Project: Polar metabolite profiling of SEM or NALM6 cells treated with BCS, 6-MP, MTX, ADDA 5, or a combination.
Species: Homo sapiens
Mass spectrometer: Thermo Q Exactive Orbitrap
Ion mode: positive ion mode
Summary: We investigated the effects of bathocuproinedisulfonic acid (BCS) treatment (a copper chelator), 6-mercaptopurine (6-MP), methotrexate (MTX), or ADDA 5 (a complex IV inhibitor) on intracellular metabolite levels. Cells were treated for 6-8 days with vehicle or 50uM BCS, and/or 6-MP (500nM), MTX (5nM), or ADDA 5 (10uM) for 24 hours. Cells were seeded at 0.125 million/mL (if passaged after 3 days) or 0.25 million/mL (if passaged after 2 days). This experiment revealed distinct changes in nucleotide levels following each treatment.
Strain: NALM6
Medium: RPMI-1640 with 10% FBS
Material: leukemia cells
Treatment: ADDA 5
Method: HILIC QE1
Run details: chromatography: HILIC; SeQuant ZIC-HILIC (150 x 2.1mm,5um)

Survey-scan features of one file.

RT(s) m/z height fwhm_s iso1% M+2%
952 174.997 3.8e4 44 - -
952 183.101 3.0e4 20 - -
954 168.029 3.9e4 83 - -
956 137.050 4.7e4 43 - -
957 825.935 7.0e4 25 - -
957 124.041 4.5e4 105 - -
957 198.017 4.0e4 23 - -
957 397.202 3.9e4 74 - -
957 188.091 3.9e4 23 - -
957 190.034 3.9e4 18 - -
957 239.027 3.7e4 36 - -
957 130.159 3.7e4 72 - -
957 324.216 3.7e4 13 - -
957 208.045 3.4e4 18 - -
957 113.034 3.2e4 18 - -
959 124.087 4.6e5 7 - -
959 803.953 1.9e5 26 40 20
959 202.071 5.7e4 69 - -
959 165.067 5.4e4 25 - -
959 298.110 4.6e4 51 - -
959 118.122 4.4e4 47 - -
959 135.055 4.1e4 16 - -
959 82.014 3.8e4 67 - -
959 193.122 3.6e4 13 - -
964 117.070 3.9e4 13 - -
964 112.087 3.5e4 20 - -
967 168.138 4.8e4 15 - -
967 354.336 4.4e4 79 - -
967 132.065 4.2e4 21 - -
967 187.144 3.5e4 28 - -
967 172.060 3.5e4 11 - -
967 164.128 3.3e4 21 - -
969 219.174 4.9e4 75 - -
969 329.113 4.1e4 20 - -
969 468.241 3.8e4 52 - -
969 222.148 3.8e4 56 - -
969 239.066 3.5e4 11 - -
969 192.076 3.0e4 18 - -
970 364.023 4.3e4 75 - -
970 398.178 3.4e4 11 - -
972 709.790 6.7e4 41 - -
972 209.164 4.5e4 43 - -
972 304.899 4.0e4 11 - -
972 273.167 3.9e4 38 - -
972 548.228 3.1e4 11 - -
974 197.092 4.5e4 124 - -
974 396.162 4.2e4 25 - -
974 165.067 3.9e4 13 - -
974 174.997 3.8e4 18 - -
974 240.195 3.6e4 10 - -
975 215.102 3.5e4 39 - -
975 100.039 3.4e4 21 - -
977 710.363 6.0e4 13 - -
977 208.169 4.9e4 111 - -
977 261.121 3.3e4 11 - -
982 416.263 5.2e4 80 - -
982 127.061 4.9e4 26 - -
983 431.384 9.8e4 102 - -
983 163.075 5.4e4 118 - -
983 183.101 5.0e4 29 - -
983 196.169 4.7e4 61 - -
983 112.087 4.5e4 11 - -
983 212.128 4.1e4 20 - -
983 828.088 4.0e4 13 - -
983 227.127 3.7e4 26 - -
983 316.176 3.6e4 23 - -
983 169.097 3.5e4 8 - -
985 415.389 4.8e4 61 - -
985 145.133 4.6e4 88 - -
985 256.227 4.4e4 34 - -
985 239.027 4.3e4 28 - -
985 213.123 4.1e4 18 - -
985 135.055 3.8e4 16 - -
985 115.094 3.5e4 8 - -
985 204.065 3.5e4 26 - -
985 257.967 3.5e4 18 - -
985 118.050 3.2e4 11 - -
987 451.011 7.5e4 20 - -
987 151.050 5.7e4 138 - -
987 118.090 5.1e4 16 - -
987 173.136 5.0e4 67 - -
987 119.081 4.8e4 34 - -
987 277.179 4.7e4 56 - -
987 240.159 3.9e4 16 - -
987 416.001 3.8e4 8 - -
987 343.295 3.8e4 38 - -
987 216.086 3.8e4 10 - -
987 226.159 3.5e4 8 - -
987 273.960 3.4e4 18 - -
987 167.034 3.1e4 11 - -
987 185.055 3.1e4 20 - -
988 119.085 3.1e5 72 - -
988 185.184 5.1e4 161 - -
988 169.060 4.8e4 177 - -
988 311.113 3.4e4 39 - -
990 177.127 4.7e4 44 - -
990 239.012 2.9e4 10 - -
992 168.069 5.9e4 48 - -
992 87.092 4.3e4 18 - -
992 314.105 3.5e4 15 - -
993 364.023 4.8e4 38 - -
993 158.081 4.4e4 51 - -
993 182.009 4.3e4 44 - -
993 437.345 4.1e4 90 - -
993 188.091 3.9e4 30 - -
993 113.034 3.8e4 8 - -
993 179.045 3.3e4 25 - -
993 157.028 3.1e4 10 - -
995 301.089 5.8e4 133 - -
995 195.138 3.5e4 49 - -
1000 248.091 5.6e4 70 - -
1000 165.067 4.6e4 33 - -
1001 176.103 1.4e5 39 - -
1001 153.091 4.7e4 123 - -
1001 193.133 4.6e4 133 - -
1001 110.071 3.9e4 26 - -
1001 139.075 3.8e4 20 - -
1001 72.044 3.7e4 13 - -
1003 445.011 6.7e4 20 - -
1003 617.947 5.3e4 20 - -
1003 211.071 4.0e4 13 - -
1003 237.169 3.6e4 18 - -
1003 168.029 3.5e4 16 - -
1003 244.088 3.5e4 20 - -
1005 421.000 3.2e5 20 16 -
1005 164.128 3.8e4 15 - -
1006 289.248 1.1e5 92 - -
1006 447.937 7.5e4 21 - -
1006 227.211 4.9e4 80 - -
1006 185.055 4.7e4 15 - -
1006 112.087 4.0e4 7 - -
1006 210.185 4.0e4 18 - -
1006 117.070 4.0e4 23 - -
1006 204.065 3.9e4 11 - -
1006 216.011 3.2e4 18 - -
1008 425.955 9.7e4 20 - -
1008 307.267 5.6e4 138 - -
1008 227.175 5.5e4 170 - -
1008 222.112 4.1e4 64 - -
1008 184.060 3.7e4 82 - -
1008 168.946 3.6e4 28 - -
1010 145.133 4.3e4 13 - -
1010 185.026 3.7e4 21 - -
1011 239.012 4.4e4 15 - -
1011 197.092 3.8e4 11 - -
1011 261.121 3.5e4 20 - -
1013 537.191 5.5e4 136 - -
1013 828.088 4.6e4 13 - -
1013 273.167 4.2e4 25 - -
1013 390.877 4.0e4 15 - -
1013 272.221 3.6e4 10 - -
1013 174.997 3.6e4 13 - -
1015 140.070 4.3e4 34 - -
1015 104.107 3.5e4 13 - -
1018 240.142 5.6e4 67 - -
1018 215.102 4.4e4 13 - -
1018 198.017 4.3e4 57 - -
1018 216.086 3.7e4 20 - -
1018 262.143 3.5e4 15 - -
1020 151.050 4.0e4 26 - -
1020 202.921 3.1e4 15 - -
1021 148.096 4.6e4 10 - -
1021 311.113 3.7e4 23 - -
1021 711.933 3.5e4 8 - -
1021 221.055 3.3e4 33 - -
1023 240.195 3.8e4 20 - -
1023 430.243 3.1e4 11 - -
1024 338.034 4.1e4 8 - -
1024 204.065 3.7e4 10 - -
1024 712.218 3.6e4 15 - -
1024 256.263 3.5e4 13 - -
1026 348.010 3.7e4 18 - -
1026 164.128 3.5e4 11 - -
1028 316.176 2.8e4 13 - -
1029 321.913 3.5e4 13 - -
1031 828.255 5.4e4 18 - -
1031 398.178 4.3e4 13 - -
1031 212.128 3.3e4 18 - -
1033 621.318 5.7e4 11 - -
1033 314.195 4.7e4 43 - -
1033 185.055 3.7e4 10 - -
1033 195.138 3.7e4 26 - -
1034 170.044 4.2e4 18 - -
1034 118.082 3.4e4 18 - -
1034 104.107 3.0e4 15 - -
1036 155.118 4.3e4 67 - -
1036 311.944 3.2e4 13 - -
1038 712.075 4.8e4 16 - -
1039 168.029 2.9e4 11 - -
